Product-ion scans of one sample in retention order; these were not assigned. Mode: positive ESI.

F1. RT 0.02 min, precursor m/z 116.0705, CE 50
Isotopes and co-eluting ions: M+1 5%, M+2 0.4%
|mz|I|
|:---|:---|
|70.065|1.00|
|116.070|0.22|

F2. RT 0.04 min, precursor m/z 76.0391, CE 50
|mz|I|
|:---|:---|
|58.065|0.50|
|76.039|1.00|

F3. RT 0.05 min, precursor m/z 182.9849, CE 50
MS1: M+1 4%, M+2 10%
|mz|I|
|:---|:---|
|56.942|0.79|
|70.065|0.61|
|72.081|0.54|
|97.969|0.78|
|113.964|1.00|

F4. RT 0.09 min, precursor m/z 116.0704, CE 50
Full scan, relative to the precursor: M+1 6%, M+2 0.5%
|mz|I|
|:---|:---|
|70.065|1.00|
|116.071|0.22|

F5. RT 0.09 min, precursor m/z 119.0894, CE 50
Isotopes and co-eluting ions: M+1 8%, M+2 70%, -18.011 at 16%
|mz|I|
|:---|:---|
|40.346|0.87|
|40.533|0.84|
|42.068|0.82|
|48.749|0.91|
|54.823|1.00|
|55.853|0.89|
|69.715|0.81|

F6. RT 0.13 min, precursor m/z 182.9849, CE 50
|mz|I|
|:---|:---|
|61.908|0.38|
|70.065|1.00|
|72.081|0.76|
|178.814|0.45|

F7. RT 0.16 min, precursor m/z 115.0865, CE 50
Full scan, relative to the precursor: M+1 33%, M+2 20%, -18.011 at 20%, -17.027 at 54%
|mz|I|
|:---|:---|
|70.065|1.00|
|90.894|0.05|
|106.978|0.05|
|115.086|0.08|

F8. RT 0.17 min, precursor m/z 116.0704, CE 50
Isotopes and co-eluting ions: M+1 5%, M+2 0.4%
|mz|I|
|:---|:---|
|70.065|1.00|
|116.071|0.22|

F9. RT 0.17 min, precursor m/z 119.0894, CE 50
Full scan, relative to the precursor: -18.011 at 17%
|mz|I|
|:---|:---|
|72.786|0.44|
|73.084|1.00|
|75.162|0.41|
|82.823|0.48|
|101.117|0.34|
|101.179|0.38|
|108.673|0.35|

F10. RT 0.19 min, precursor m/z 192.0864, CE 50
|mz|I|
|:---|:---|
|47.643|0.51|
|60.402|0.48|
|61.003|0.49|
|74.789|0.53|
|146.096|1.00|
|160.913|0.50|

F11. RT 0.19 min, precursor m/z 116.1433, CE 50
|mz|I|
|:---|:---|
|70.065|1.00|

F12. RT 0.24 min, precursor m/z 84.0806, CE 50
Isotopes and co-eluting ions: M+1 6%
|mz|I|
|:---|:---|
|56.049|0.24|
|84.081|1.00|

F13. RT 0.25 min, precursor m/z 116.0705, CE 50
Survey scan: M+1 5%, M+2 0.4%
|mz|I|
|:---|:---|
|70.065|1.00|
|116.071|0.23|

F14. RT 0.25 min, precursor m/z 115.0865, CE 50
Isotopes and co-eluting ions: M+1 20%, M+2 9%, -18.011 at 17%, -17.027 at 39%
|mz|I|
|:---|:---|
|69.029|0.05|
|69.158|0.04|
|70.065|1.00|
|115.086|0.07|

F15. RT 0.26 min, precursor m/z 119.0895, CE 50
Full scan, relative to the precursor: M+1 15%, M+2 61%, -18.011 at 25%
|mz|I|
|:---|:---|
|41.140|0.60|
|44.338|0.66|
|57.034|0.59|
|57.345|0.57|
|73.084|1.00|
|113.226|0.52|

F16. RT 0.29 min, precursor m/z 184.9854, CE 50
|mz|I|
|:---|:---|
|86.096|1.00|
|110.388|0.98|
|172.873|0.86|

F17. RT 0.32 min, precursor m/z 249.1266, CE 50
|mz|I|
|:---|:---|
|50.447|0.16|
|51.273|0.19|
|52.330|0.16|
|72.081|0.45|
|84.559|0.17|
|104.113|0.19|
|228.418|1.00|

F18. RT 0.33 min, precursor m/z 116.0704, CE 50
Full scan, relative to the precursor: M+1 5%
|mz|I|
|:---|:---|
|70.065|1.00|
|116.071|0.23|

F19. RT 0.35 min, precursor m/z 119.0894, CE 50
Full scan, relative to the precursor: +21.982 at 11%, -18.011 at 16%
|mz|I|
|:---|:---|
|47.342|0.36|
|67.348|0.36|
|67.496|0.36|
|73.084|1.00|
|73.198|0.42|
|103.217|0.38|
|116.393|0.34|

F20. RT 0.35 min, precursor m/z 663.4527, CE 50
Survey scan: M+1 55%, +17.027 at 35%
|mz|I|
|:---|:---|
|195.857|0.16|
|327.080|0.69|
|383.143|0.44|
|439.204|0.22|
|495.264|1.00|
|514.301|0.19|
|551.329|0.35|

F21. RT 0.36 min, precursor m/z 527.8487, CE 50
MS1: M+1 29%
|mz|I|
|:---|:---|
|56.248|0.30|
|67.628|0.28|
|143.835|0.29|
|228.424|1.00|

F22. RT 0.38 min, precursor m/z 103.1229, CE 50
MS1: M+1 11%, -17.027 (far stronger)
|mz|I|
|:---|:---|
|86.097|1.00|

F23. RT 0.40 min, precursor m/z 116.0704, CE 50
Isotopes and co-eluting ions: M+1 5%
|mz|I|
|:---|:---|
|70.065|1.00|
|116.071|0.23|

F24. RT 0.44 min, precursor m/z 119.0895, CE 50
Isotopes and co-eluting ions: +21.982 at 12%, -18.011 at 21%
|mz|I|
|:---|:---|
|56.486|0.34|
|72.081|0.38|
|73.084|1.00|
|102.561|0.33|
|119.090|0.51|

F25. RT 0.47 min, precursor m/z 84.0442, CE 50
|mz|I|
|:---|:---|
|56.049|0.94|
|84.044|1.00|

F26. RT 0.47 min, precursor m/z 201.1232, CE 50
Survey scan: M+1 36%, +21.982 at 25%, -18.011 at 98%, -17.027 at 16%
|mz|I|
|:---|:---|
|49.243|0.92|
|62.167|0.71|
|89.066|1.00|
|156.303|0.80|
|189.259|0.81|

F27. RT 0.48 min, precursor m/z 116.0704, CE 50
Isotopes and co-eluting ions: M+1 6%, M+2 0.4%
|mz|I|
|:---|:---|
|70.065|1.00|
|116.071|0.22|

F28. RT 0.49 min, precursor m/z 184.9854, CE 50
|mz|I|
|:---|:---|
|41.847|0.81|
|49.539|0.80|
|51.303|0.78|
|56.673|0.93|
|63.365|0.89|
|69.640|0.87|
|80.677|0.79|
|82.702|0.85|
|117.980|0.83|
|128.404|0.96|
|147.336|1.00|
|166.339|0.83|

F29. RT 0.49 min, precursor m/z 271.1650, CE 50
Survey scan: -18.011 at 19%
|mz|I|
|:---|:---|
|69.084|0.87|
|70.065|1.00|
|112.076|0.69|
|180.863|0.67|
|252.009|0.74|

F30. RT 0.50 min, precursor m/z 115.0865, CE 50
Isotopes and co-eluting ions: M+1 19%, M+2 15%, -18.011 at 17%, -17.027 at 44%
|mz|I|
|:---|:---|
|47.653|0.04|
|61.323|0.04|
|70.065|1.00|
|89.357|0.04|
|115.087|0.11|

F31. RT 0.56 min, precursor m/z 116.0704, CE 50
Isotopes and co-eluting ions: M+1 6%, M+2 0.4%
|mz|I|
|:---|:---|
|70.065|1.00|
|116.071|0.22|

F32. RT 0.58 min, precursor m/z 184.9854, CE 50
|mz|I|
|:---|:---|
|47.427|1.00|
|70.065|0.91|
|97.782|0.80|
|98.690|0.80|
|105.449|0.83|
|150.956|0.79|

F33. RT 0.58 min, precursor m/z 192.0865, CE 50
|mz|I|
|:---|:---|
|48.729|0.89|
|146.083|1.00|

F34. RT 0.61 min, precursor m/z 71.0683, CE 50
|mz|I|
|:---|:---|
|41.293|0.07|
|56.383|0.08|
|59.209|0.07|
|71.068|1.00|

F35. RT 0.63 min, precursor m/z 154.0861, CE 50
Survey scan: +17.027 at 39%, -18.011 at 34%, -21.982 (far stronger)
|mz|I|
|:---|:---|
|54.179|0.38|
|154.086|1.00|

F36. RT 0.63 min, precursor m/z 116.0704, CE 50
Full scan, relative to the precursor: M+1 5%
|mz|I|
|:---|:---|
|70.065|1.00|
|116.071|0.23|

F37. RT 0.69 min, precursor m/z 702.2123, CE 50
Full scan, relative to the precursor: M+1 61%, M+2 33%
|mz|I|
|:---|:---|
|91.057|0.54|
|114.073|0.27|
|149.045|0.43|
|223.063|0.36|
|225.043|1.00|
|266.997|0.33|
|268.979|0.31|
|281.052|0.35|
|283.029|0.21|
|285.010|0.75|
|299.063|0.85|
|341.019|0.20|
|355.070|0.59|
|359.030|0.58|

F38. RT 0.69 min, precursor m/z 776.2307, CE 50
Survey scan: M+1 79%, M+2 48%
|mz|I|
|:---|:---|
|91.057|0.28|
|149.045|0.41|
|167.056|0.24|
|209.014|0.21|
|223.063|0.22|
|225.044|0.84|
|266.999|0.43|
|268.978|0.27|
|281.052|0.57|
|283.031|0.29|
|285.009|1.00|
|299.062|0.69|
|355.070|0.51|
|359.028|0.54|

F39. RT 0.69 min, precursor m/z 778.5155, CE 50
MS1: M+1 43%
|mz|I|
|:---|:---|
|91.058|0.04|
|116.070|1.00|
|149.045|0.05|
|225.042|0.10|
|281.049|0.04|
|285.009|0.06|
|287.011|0.05|
|327.078|0.14|
|383.143|0.07|
|495.263|0.09|
|551.329|0.11|

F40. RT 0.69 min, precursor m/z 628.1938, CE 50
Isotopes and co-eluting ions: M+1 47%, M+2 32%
|mz|I|
|:---|:---|
|73.047|1.00|
|91.058|0.19|
|149.044|0.12|
|150.162|0.08|
|156.123|0.07|
|209.012|0.07|
|223.064|0.21|
|225.043|0.56|
|266.999|0.17|
|268.979|0.17|
|281.050|0.14|
|285.009|0.41|
|299.062|0.28|
|355.069|0.34|

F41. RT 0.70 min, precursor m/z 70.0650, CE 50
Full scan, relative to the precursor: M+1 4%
|mz|I|
|:---|:---|
|43.054|0.01|
|70.065|1.00|

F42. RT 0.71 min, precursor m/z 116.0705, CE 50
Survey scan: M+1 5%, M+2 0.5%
|mz|I|
|:---|:---|
|70.065|1.00|
|116.070|0.23|

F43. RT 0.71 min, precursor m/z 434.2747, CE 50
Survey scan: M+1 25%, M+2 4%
|mz|I|
|:---|:---|
|120.106|0.26|
|205.159|0.63|
|219.138|0.38|
|233.154|1.00|
|265.179|0.34|
|293.174|0.61|

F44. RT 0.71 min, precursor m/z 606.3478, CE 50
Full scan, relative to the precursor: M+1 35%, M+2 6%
|mz|I|
|:---|:---|
|95.086|0.45|
|135.080|0.41|
|271.169|0.80|
|281.154|0.49|
|299.164|0.88|
|327.078|0.77|
|331.189|0.70|
|359.186|1.00|
|363.216|0.50|
|383.139|0.50|
|391.215|0.77|
|401.196|0.38|
|439.205|0.46|
|495.270|0.56|

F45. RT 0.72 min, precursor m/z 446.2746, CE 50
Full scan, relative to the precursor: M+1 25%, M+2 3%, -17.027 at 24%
|mz|I|
|:---|:---|
|73.047|1.00|
|152.917|0.40|
|188.142|0.63|
|195.199|0.39|
|227.981|0.41|
|256.940|0.38|
|353.784|0.40|

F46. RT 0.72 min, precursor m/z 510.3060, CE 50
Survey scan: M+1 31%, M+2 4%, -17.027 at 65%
|mz|I|
|:---|:---|
|57.070|1.00|
|85.100|0.30|
|88.070|0.30|
|89.060|0.85|
|91.054|0.57|
|143.085|0.60|
|309.186|0.44|
|319.169|0.59|
|365.175|0.42|

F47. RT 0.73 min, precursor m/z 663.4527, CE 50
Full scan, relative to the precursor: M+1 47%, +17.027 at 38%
|mz|I|
|:---|:---|
|91.054|0.05|
|147.117|0.05|
|153.070|0.04|
|233.036|0.04|
|251.047|0.14|
|327.078|0.67|
|383.141|0.36|
|439.203|0.45|
|495.266|1.00|
|551.328|0.21|

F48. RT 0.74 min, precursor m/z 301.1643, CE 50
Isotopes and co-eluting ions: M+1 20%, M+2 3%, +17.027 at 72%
|mz|I|
|:---|:---|
|52.819|0.08|
|58.133|0.06|
|70.461|0.08|
|71.451|0.07|
|88.036|0.07|
|102.805|0.08|
|114.477|0.10|
|184.261|0.07|
|228.406|1.00|
|228.438|0.38|

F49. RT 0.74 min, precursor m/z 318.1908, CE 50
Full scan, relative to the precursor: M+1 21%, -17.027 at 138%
|mz|I|
|:---|:---|
|57.393|0.11|
|91.055|0.14|
|228.418|1.00|

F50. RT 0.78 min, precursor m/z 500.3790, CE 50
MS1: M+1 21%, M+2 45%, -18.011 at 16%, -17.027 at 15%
|mz|I|
|:---|:---|
|59.049|1.00|
|91.054|0.14|
|228.404|0.35|
|228.435|0.22|
|350.680|0.09|

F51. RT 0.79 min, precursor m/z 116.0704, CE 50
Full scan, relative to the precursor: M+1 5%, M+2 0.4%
|mz|I|
|:---|:---|
|70.065|1.00|
|116.070|0.21|

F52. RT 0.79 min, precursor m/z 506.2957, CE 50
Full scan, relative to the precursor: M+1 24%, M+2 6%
|mz|I|
|:---|:---|
|91.054|0.50|
|115.054|0.53|
|193.103|0.58|
|217.160|0.36|
|231.138|0.65|
|245.154|0.61|
|258.127|0.32|
|259.131|0.34|
|273.148|0.50|
|291.159|0.36|
|305.175|1.00|
|333.171|0.30|
|337.202|0.39|
|365.196|0.32|

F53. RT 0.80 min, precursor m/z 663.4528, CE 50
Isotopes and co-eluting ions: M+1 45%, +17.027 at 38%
|mz|I|
|:---|:---|
|91.054|0.05|
|147.117|0.05|
|153.070|0.03|
|233.036|0.04|
|251.047|0.14|
|327.078|0.67|
|383.141|0.34|
|439.203|0.45|
|495.266|1.00|
|551.328|0.22|

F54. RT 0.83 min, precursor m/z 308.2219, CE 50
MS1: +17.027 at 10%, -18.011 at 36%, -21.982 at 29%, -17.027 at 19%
|mz|I|
|:---|:---|
|55.018|0.48|
|55.054|0.69|
|57.070|0.75|
|67.054|0.45|
|69.070|0.45|
|79.054|0.40|
|81.070|0.36|
|91.054|0.43|
|93.070|0.41|
|165.090|0.34|
|193.122|0.37|
|196.145|0.46|
|291.195|0.38|
|308.222|1.00|

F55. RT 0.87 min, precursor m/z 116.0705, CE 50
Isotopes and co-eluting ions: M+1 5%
|mz|I|
|:---|:---|
|70.065|1.00|
|116.071|0.20|

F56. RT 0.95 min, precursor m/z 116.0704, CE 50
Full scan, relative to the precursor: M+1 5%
|mz|I|
|:---|:---|
|70.065|1.00|
|116.071|0.19|

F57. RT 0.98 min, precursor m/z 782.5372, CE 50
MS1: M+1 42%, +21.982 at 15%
|mz|I|
|:---|:---|
|86.096|0.71|
|112.980|0.04|
|183.149|1.00|
|211.144|0.51|
|229.154|0.49|
|231.170|0.10|
|342.240|0.08|
|354.798|0.05|
|441.308|0.07|
|661.766|0.06|

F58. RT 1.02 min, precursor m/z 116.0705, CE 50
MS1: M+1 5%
|mz|I|
|:---|:---|
|70.065|1.00|
|116.071|0.20|

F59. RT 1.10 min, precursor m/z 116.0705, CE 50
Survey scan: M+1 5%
|mz|I|
|:---|:---|
|70.065|1.00|
|116.070|0.21|

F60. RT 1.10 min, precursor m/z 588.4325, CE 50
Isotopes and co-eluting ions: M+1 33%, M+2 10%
|mz|I|
|:---|:---|
|70.065|0.11|
|86.096|0.21|
|127.088|0.04|
|129.547|0.04|
|228.417|1.00|

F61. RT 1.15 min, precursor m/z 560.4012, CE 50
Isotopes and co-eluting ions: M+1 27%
|mz|I|
|:---|:---|
|70.065|0.59|
|72.081|1.00|
|86.097|0.64|
|542.556|0.48|

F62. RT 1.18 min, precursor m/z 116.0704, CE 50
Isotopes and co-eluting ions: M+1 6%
|mz|I|
|:---|:---|
|70.065|1.00|
|116.071|0.22|

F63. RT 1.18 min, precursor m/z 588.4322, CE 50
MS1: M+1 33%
|mz|I|
|:---|:---|
|79.020|0.20|
|86.096|0.63|
|228.403|1.00|
|228.434|0.67|
|243.497|0.22|

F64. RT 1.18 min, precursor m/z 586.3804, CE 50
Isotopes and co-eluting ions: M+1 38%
|mz|I|
|:---|:---|
|70.065|0.14|
|86.096|1.00|
|456.175|0.13|
|513.201|0.34|

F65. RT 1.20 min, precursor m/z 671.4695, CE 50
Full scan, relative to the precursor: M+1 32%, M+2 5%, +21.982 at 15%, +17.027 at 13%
|mz|I|
|:---|:---|
|72.081|0.54|
|86.097|1.00|
|92.067|0.30|
|169.133|0.81|
|181.955|0.29|
|183.150|0.57|
|377.149|0.30|
|574.516|0.31|
|661.489|0.28|

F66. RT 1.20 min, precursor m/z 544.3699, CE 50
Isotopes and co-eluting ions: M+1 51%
|mz|I|
|:---|:---|
|70.065|0.66|
|78.242|0.24|
|86.097|0.36|
|90.548|0.24|
|153.768|0.23|
|161.513|0.20|
|228.382|0.47|
|228.431|1.00|
|228.446|0.65|
|229.155|0.28|

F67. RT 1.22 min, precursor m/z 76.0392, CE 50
|mz|I|
|:---|:---|
|44.534|0.27|
|76.039|1.00|

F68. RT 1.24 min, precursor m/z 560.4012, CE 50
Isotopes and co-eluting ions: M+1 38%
|mz|I|
|:---|:---|
|72.081|1.00|
|109.951|0.60|
|259.739|0.65|
|279.162|0.63|
|294.755|0.74|
|322.717|0.64|
|551.196|0.66|

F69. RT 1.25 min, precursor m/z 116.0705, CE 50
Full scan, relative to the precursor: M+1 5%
|mz|I|
|:---|:---|
|70.065|1.00|
|116.071|0.21|

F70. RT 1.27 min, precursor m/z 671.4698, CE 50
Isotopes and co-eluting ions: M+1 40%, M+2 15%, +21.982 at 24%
|mz|I|
|:---|:---|
|79.050|0.39|
|83.010|0.46|
|86.096|0.68|
|169.134|1.00|
|197.128|0.66|
|243.884|0.46|
|443.064|0.47|

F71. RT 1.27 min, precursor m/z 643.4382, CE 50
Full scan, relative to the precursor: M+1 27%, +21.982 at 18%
|mz|I|
|:---|:---|
|70.065|1.00|
|105.114|0.19|
|139.052|0.20|
|142.886|0.19|
|142.902|0.17|
|169.135|0.20|
|464.344|0.18|

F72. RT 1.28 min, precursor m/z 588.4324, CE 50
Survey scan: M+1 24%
|mz|I|
|:---|:---|
|86.096|0.40|
|211.946|0.21|
|228.406|1.00|
|228.437|0.30|
|365.282|0.18|

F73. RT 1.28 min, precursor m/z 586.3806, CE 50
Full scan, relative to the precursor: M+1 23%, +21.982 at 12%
|mz|I|
|:---|:---|
|86.096|1.00|
|460.802|0.19|
|491.014|0.18|
|513.198|0.30|

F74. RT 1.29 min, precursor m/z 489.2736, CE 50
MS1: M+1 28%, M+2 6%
|mz|I|
|:---|:---|
|55.825|0.11|
|57.681|0.11|
|59.136|0.12|
|70.065|0.66|
|86.096|0.73|
|88.147|0.11|
|92.673|0.11|
|93.757|0.10|
|181.097|0.30|
|228.417|1.00|

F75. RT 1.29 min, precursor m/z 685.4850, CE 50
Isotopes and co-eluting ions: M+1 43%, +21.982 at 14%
|mz|I|
|:---|:---|
|162.927|0.75|
|183.149|1.00|
|333.070|0.74|
|497.681|0.98|

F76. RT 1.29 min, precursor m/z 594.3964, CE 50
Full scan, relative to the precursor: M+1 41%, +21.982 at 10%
|mz|I|
|:---|:---|
|67.963|0.95|
|214.130|0.80|
|226.251|0.88|
|381.457|1.00|

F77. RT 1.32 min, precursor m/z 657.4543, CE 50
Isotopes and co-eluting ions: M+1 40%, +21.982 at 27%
|mz|I|
|:---|:---|
|70.065|0.80|
|107.573|0.16|
|120.740|0.20|
|128.344|0.18|
|128.845|0.23|
|160.629|0.18|
|228.427|1.00|
|478.738|0.23|

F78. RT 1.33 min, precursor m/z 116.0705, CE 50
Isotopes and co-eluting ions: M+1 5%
|mz|I|
|:---|:---|
|70.065|1.00|
|116.070|0.22|

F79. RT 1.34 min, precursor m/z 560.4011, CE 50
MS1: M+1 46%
|mz|I|
|:---|:---|
|63.732|0.19|
|72.080|0.22|
|85.329|0.15|
|94.710|0.16|
|122.237|0.17|
|187.539|0.25|
|228.407|1.00|
|326.428|0.18|

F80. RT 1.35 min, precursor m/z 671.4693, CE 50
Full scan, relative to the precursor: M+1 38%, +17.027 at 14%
|mz|I|
|:---|:---|
|86.096|1.00|
|152.879|0.47|
|212.991|0.44|
|542.483|0.49|
|654.555|0.49|

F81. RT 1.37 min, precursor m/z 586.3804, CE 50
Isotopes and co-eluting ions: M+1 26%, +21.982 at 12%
|mz|I|
|:---|:---|
|67.216|0.09|
|86.096|0.51|
|122.171|0.10|
|228.399|0.59|
|228.431|1.00|
|377.287|0.10|
|513.201|0.15|

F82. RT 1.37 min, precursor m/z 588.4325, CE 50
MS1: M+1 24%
|mz|I|
|:---|:---|
|74.149|0.24|
|86.097|0.57|
|228.401|1.00|
|228.453|0.48|
|462.534|0.25|

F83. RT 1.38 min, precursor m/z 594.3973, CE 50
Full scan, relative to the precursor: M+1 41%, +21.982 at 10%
|mz|I|
|:---|:---|
|150.115|0.87|
|252.160|0.85|
|300.151|0.90|
|529.289|1.00|

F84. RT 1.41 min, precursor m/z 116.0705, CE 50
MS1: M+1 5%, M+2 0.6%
|mz|I|
|:---|:---|
|70.065|1.00|
|116.071|0.22|

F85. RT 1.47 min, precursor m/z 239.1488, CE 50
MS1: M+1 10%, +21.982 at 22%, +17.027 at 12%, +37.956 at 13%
|mz|I|
|:---|:---|
|54.689|0.13|
|68.348|0.13|
|70.065|0.21|
|89.060|0.46|
|90.830|0.12|
|137.841|0.12|
|228.397|0.25|
|228.428|1.00|

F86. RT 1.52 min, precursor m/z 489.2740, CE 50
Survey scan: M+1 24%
|mz|I|
|:---|:---|
|70.065|1.00|
|86.097|0.75|
|181.097|0.31|
|243.963|0.25|
|283.709|0.28|
|376.221|0.87|

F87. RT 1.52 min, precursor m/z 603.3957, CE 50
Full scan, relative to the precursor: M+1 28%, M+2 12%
|mz|I|
|:---|:---|
|66.197|0.22|
|68.618|0.19|
|72.790|0.20|
|86.096|0.57|
|127.896|0.20|
|134.444|0.21|
|200.550|0.21|
|228.403|1.00|
|228.435|0.64|

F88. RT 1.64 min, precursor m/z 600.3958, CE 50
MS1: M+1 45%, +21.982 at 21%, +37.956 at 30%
|mz|I|
|:---|:---|
|70.065|0.54|
|86.097|1.00|
|98.060|0.29|
|159.010|0.26|
|427.176|0.32|

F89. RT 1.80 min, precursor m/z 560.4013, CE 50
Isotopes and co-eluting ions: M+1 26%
|mz|I|
|:---|:---|
|70.065|1.00|
|72.081|0.87|
|86.096|0.77|
|124.081|0.37|
|251.887|0.40|

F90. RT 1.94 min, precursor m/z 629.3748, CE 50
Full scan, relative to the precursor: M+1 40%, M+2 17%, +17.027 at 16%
|mz|I|
|:---|:---|
|69.070|0.07|
|70.065|0.19|
|80.801|0.06|
|86.096|1.00|
|170.527|0.07|
|203.456|0.06|
|228.417|0.33|
|407.551|0.06|

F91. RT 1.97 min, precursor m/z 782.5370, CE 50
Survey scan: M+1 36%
|mz|I|
|:---|:---|
|86.096|0.65|
|183.149|0.77|
|185.165|0.08|
|211.144|0.34|
|229.155|1.00|
|245.185|0.09|
|247.045|0.07|
|302.203|0.07|
|342.237|0.11|
|356.208|0.05|

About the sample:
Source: Escherichia coli
Instrument: Thermo Orbitrap Exploris 240
Sample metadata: dose: 4x MIC; material: culture supernatant; time: 0 h; strain: clinical isolate
Title: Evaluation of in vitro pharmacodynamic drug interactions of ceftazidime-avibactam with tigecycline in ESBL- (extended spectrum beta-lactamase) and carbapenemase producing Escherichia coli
